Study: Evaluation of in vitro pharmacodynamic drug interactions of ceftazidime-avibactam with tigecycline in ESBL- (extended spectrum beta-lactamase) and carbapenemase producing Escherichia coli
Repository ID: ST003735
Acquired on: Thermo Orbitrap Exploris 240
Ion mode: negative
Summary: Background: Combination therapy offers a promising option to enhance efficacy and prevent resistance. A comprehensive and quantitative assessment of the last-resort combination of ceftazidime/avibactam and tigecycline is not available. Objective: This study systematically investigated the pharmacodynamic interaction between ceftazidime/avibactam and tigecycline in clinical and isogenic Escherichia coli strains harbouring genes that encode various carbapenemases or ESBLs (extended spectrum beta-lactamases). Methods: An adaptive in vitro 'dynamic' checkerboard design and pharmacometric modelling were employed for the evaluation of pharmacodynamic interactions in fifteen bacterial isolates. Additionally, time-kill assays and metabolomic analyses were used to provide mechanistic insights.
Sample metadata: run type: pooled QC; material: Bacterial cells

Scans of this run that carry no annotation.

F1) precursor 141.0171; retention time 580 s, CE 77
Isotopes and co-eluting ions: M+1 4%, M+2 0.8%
59.0139 = 1.00

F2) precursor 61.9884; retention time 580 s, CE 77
45.9935 = 0.08
61.9885 = 1.00

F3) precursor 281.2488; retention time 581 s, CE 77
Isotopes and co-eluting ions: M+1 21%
50.6252 = 0.13
281.2481 = 1.00

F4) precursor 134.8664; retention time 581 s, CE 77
40.5763 = 0.02
59.4312 = 0.02
67.7106 = 0.02
134.8657 = 1.00

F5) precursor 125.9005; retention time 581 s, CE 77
50.7890 = 0.03
57.3616 = 0.05
69.4208 = 0.04
89.7547 = 0.04
120.0705 = 0.04
125.8999 = 1.00

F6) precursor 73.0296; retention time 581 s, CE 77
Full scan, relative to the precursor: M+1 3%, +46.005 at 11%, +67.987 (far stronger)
50.0099 = 0.06
73.0296 = 1.00

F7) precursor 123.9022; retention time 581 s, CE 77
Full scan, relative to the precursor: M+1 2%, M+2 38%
40.9581 = 0.03
43.9670 = 0.03
123.9024 = 1.00

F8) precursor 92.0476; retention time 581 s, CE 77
65.0148 = 0.15
70.0373 = 0.08
92.0476 = 1.00

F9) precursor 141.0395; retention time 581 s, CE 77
59.0139 = 1.00

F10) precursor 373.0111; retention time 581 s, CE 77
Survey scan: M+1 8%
59.0137 = 1.00
77.8965 = 0.64
79.0296 = 0.73
111.9045 = 0.70
127.0017 = 0.86

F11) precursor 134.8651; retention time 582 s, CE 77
68.3458 = 0.01
76.6660 = 0.01
134.8656 = 1.00

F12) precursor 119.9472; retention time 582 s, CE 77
61.9884 = 1.00
119.9482 = 0.05

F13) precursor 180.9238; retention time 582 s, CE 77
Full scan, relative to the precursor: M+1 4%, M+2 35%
75.0521 = 0.18
83.0251 = 1.00
127.7840 = 0.16
180.9237 = 0.17

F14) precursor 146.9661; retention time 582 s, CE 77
45.9936 = 0.03
61.9885 = 1.00
146.9666 = 0.01

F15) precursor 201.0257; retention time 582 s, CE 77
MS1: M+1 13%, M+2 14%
59.0139 = 1.00
151.0495 = 0.02
157.0360 = 0.09
201.0264 = 0.07

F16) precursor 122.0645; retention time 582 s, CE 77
61.9886 = 0.43
76.0316 = 1.00
94.0304 = 0.10
122.0642 = 0.15

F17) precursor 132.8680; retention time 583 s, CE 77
44.8636 = 0.01
77.4609 = 0.01
85.7414 = 0.01
104.6856 = 0.01
132.8681 = 1.00

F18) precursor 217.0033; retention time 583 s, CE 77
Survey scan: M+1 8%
59.0139 = 1.00
149.8953 = 0.08
174.9926 = 0.29
217.0034 = 0.08

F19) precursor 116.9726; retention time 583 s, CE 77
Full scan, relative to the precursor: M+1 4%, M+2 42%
42.4009 = 0.32
44.0892 = 0.35
55.5988 = 0.31
99.9262 = 1.00

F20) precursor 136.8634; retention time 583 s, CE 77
46.0542 = 0.04
82.0396 = 0.04
94.9808 = 0.06
136.8631 = 1.00

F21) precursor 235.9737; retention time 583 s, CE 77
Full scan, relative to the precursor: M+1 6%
54.9106 = 0.21
58.9513 = 0.18
59.0138 = 1.00
103.7269 = 0.17
128.8202 = 0.18
167.6623 = 0.20
192.6012 = 0.18

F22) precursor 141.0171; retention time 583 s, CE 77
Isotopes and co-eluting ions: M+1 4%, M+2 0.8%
59.0139 = 1.00

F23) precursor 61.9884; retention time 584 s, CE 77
45.9935 = 0.08
61.9885 = 1.00

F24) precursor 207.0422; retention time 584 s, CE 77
61.9885 = 1.00
76.0316 = 0.14
102.0318 = 0.07
122.0644 = 0.16

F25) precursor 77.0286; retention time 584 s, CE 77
50.1001 = 0.05
56.7445 = 0.04
77.0286 = 1.00

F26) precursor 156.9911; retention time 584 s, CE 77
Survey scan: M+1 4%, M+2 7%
59.0139 = 1.00
80.9577 = 0.05
112.9230 = 0.08

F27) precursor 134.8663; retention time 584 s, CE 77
64.5949 = 0.02
130.6664 = 0.02
134.8656 = 1.00

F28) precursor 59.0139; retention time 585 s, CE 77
59.0139 = 1.00

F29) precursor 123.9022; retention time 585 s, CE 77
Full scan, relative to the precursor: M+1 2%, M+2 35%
92.9760 = 0.03
94.0299 = 0.03
94.7272 = 0.05
95.1356 = 0.04
123.9023 = 1.00

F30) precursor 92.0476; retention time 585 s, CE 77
65.0148 = 0.29
92.0476 = 1.00
